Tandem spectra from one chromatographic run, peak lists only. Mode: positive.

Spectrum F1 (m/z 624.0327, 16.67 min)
125.992 18
269.938 27
287.946 16
289.942 20
291.936 16
311.948 16
331.955 26
351.962 18
353.957 17
354.937 16
393.969 37
413.975 28
415.971 28
455.989 50
475.993 37
477.987 77
478.992 17
540.007 166
541.008 32
558.017 64
622.029 999
624.038 45

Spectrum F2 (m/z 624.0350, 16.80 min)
191.961 11
247.935 12
248.980 14
290.933 14
291.935 15
331.951 29
351.957 18
352.937 12
354.947 11
373.966 12
393.970 39
413.977 29
415.971 33
455.987 29
475.995 31
477.988 94
478.987 14
540.007 145
541.010 20
558.013 52
622.030 999
624.037 34

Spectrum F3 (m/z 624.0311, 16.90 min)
287.948 15
289.941 22
290.927 20
291.934 17
311.946 18
329.957 17
331.957 18
351.958 22
393.969 54
395.968 17
413.975 33
415.976 28
455.988 37
457.988 19
475.996 35
477.986 70
478.984 16
540.007 130
541.009 28
558.017 34
622.029 999
624.038 37

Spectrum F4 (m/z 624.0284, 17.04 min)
248.982 12
289.939 20
290.927 12
291.935 15
331.953 23
351.964 23
352.940 13
393.970 37
395.962 14
413.977 22
415.971 25
416.966 12
455.990 39
457.984 17
475.989 31
477.989 59
540.003 156
541.007 25
558.015 41
559.012 14
622.029 999
624.030 27

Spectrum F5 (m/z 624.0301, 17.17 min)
204.973 11
289.945 15
290.008 16
309.951 17
331.953 23
333.946 13
351.958 19
353.959 13
373.962 13
393.971 41
411.983 12
413.976 22
415.971 23
455.986 55
457.982 12
475.991 55
477.987 77
540.004 154
541.006 20
558.012 52
622.029 999
624.031 42

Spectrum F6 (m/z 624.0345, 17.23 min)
125.992 19
248.979 13
289.939 19
290.920 13
291.934 13
351.962 22
352.936 13
353.964 15
393.968 43
395.963 16
413.977 21
415.969 31
455.986 41
457.978 19
475.995 40
477.989 62
478.993 21
540.006 141
541.008 23
558.016 70
622.028 999
624.033 24

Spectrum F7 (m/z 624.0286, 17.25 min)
125.993 20
245.933 15
291.940 15
331.949 19
333.949 25
351.956 19
371.965 19
373.964 16
393.972 32
411.970 20
413.972 28
415.973 15
416.964 16
455.990 48
475.991 44
477.993 75
540.007 145
541.007 23
558.015 53
622.028 999
622.142 26
624.031 24

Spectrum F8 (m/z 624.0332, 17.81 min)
245.945 14
288.930 17
290.923 13
291.941 15
309.963 14
331.955 20
351.962 26
391.978 15
393.969 40
413.978 33
415.969 40
455.986 43
457.991 15
475.991 27
477.990 75
540.003 138
541.000 45
558.016 51
559.018 14
622.029 999
622.130 16
624.032 45

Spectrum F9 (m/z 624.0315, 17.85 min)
185.952 18
267.946 22
269.937 22
289.939 22
331.953 34
351.961 18
352.017 18
393.971 57
411.982 20
413.975 23
415.974 47
455.983 30
457.987 21
475.993 47
477.987 109
479.001 18
540.007 170
541.011 22
558.017 62
622.030 999
622.147 19
624.031 24

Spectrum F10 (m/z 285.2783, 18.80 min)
105.071 464
109.101 500
115.962 544
135.113 442
137.141 455
147.114 751
149.131 530
153.124 482
157.103 615
161.094 433
174.863 623
191.143 504
201.128 455
210.886 862
217.884 495
228.893 500
230.891 513
233.903 999
238.878 508
240.870 473
269.224 535
283.269 451

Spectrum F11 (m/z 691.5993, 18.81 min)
157.013 36
184.150 44
211.085 37
271.127 37
310.088 40
317.953 40
321.240 665
321.302 40
322.241 192
323.247 84
345.232 34
349.010 42
351.240 94
359.150 40
363.288 51
383.212 36
401.153 39
547.660 35
603.007 35
646.006 42
689.454 52
691.599 999

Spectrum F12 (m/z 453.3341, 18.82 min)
130.998 82
143.970 80
147.114 94
177.974 98
181.071 81
184.987 87
187.037 999
188.038 379
190.949 97
205.059 104
249.105 87
250.088 91
299.235 81
314.891 93
337.166 88
337.264 87
352.741 106
354.198 91
359.233 91
392.710 90
403.290 94
451.244 149

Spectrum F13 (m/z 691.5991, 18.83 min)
94.105 47
123.119 54
159.114 52
210.087 48
250.119 53
304.884 48
318.180 60
321.241 710
322.243 315
329.234 54
336.006 54
351.093 56
352.260 62
360.220 51
360.322 52
364.261 49
423.247 57
582.668 48
591.805 55
667.363 50
684.885 56
691.599 999

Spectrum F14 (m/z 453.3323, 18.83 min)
126.066 60
143.087 70
144.177 65
159.971 76
174.987 75
176.939 61
187.037 999
188.042 148
200.023 57
200.994 57
205.050 107
219.208 60
224.937 66
253.118 57
265.258 61
285.089 67
337.005 78
369.091 59
385.234 56
403.957 63
417.232 57
453.335 130

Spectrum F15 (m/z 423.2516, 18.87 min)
142.998 290
156.977 341
157.018 478
158.990 571
170.994 587
173.010 675
173.047 359
174.991 685
176.984 323
181.051 281
184.984 443
185.009 428
189.004 999
199.002 385
199.027 809
203.019 423
213.041 478
217.040 259
227.057 277
233.085 315
359.205 439
377.215 335

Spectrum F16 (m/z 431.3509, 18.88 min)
105.036 140
137.056 166
143.058 113
159.077 138
163.007 113
165.053 117
167.068 999
168.068 165
173.094 133
177.005 148
191.100 155
195.108 115
207.098 165
217.120 115
221.110 137
292.966 127
323.188 115
348.223 125
359.308 127
387.328 117
429.304 142
431.357 148

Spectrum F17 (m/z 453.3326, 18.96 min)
111.046 33
123.079 34
133.101 33
151.109 37
163.037 34
165.161 34
167.041 35
187.036 999
188.038 171
205.046 54
210.107 35
232.130 34
237.179 32
270.280 40
301.230 31
319.028 34
339.023 31
381.199 32
411.281 33
413.280 32
451.178 32
453.329 231

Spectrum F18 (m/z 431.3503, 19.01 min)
105.069 173
123.084 122
133.065 124
137.058 245
149.020 164
151.074 460
152.081 133
161.058 157
165.056 154
165.093 281
167.070 999
168.072 242
177.094 244
179.102 181
180.072 164
189.089 124
193.084 182
203.104 153
207.100 229
210.117 122
221.114 142
235.134 164

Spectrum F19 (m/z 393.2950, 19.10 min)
98.976 202
131.000 295
134.096 244
139.996 184
143.002 189
149.022 999
150.023 208
153.022 181
155.011 214
157.015 179
158.996 268
167.037 420
169.053 182
170.994 301
173.011 467
174.989 517
187.022 229
187.066 176
189.005 626
195.066 199
199.001 281
199.026 435

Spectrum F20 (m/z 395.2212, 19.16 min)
130.999 338
142.999 212
145.015 251
156.978 262
158.995 448
170.995 597
173.010 556
174.991 999
175.992 227
176.985 268
177.006 373
183.050 228
184.986 375
185.008 230
187.024 301
189.006 873
191.000 220
195.064 201
199.004 250
199.025 293
313.168 326
331.177 411

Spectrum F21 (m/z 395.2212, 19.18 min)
116.971 314
131.002 275
141.021 276
145.015 359
156.978 357
158.994 781
160.987 274
169.032 378
170.993 485
173.010 635
174.989 999
176.987 245
177.002 275
184.985 449
185.009 533
189.005 883
195.067 227
199.002 256
199.025 285
203.020 330
313.165 351
331.178 229

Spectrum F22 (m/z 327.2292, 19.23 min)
108.052 213
115.966 429
117.961 228
192.875 249
210.879 462
215.891 470
217.884 341
220.866 402
230.872 387
232.866 381
233.898 756
235.891 472
236.893 309
238.877 346
240.878 231
243.886 389
245.883 221
246.889 256
256.888 399
261.893 316
263.891 269
327.229 999

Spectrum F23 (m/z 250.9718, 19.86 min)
46.068 103
112.969 103
114.961 196
115.961 999
116.960 116
117.961 209
133.097 122
133.971 511
134.014 113
150.931 120
151.983 203
158.098 130
167.939 123
170.963 125
171.032 110
184.922 140
193.969 130
197.945 118
200.859 122
203.937 118
207.872 105
236.873 135

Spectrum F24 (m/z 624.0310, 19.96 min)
125.990 15
204.972 13
269.936 16
289.946 19
309.953 15
311.945 13
331.959 13
349.963 13
351.963 25
373.958 13
391.977 18
393.969 36
413.975 38
415.971 33
455.988 55
475.990 30
477.987 74
540.005 134
541.010 24
558.013 67
622.029 999
624.039 30

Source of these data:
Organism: Homo sapiens
MS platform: maXis
Study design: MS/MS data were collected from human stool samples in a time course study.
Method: maXis instrument, MS/MS
Material: stool
Project: Human Stool Study from Human Stool
Accession: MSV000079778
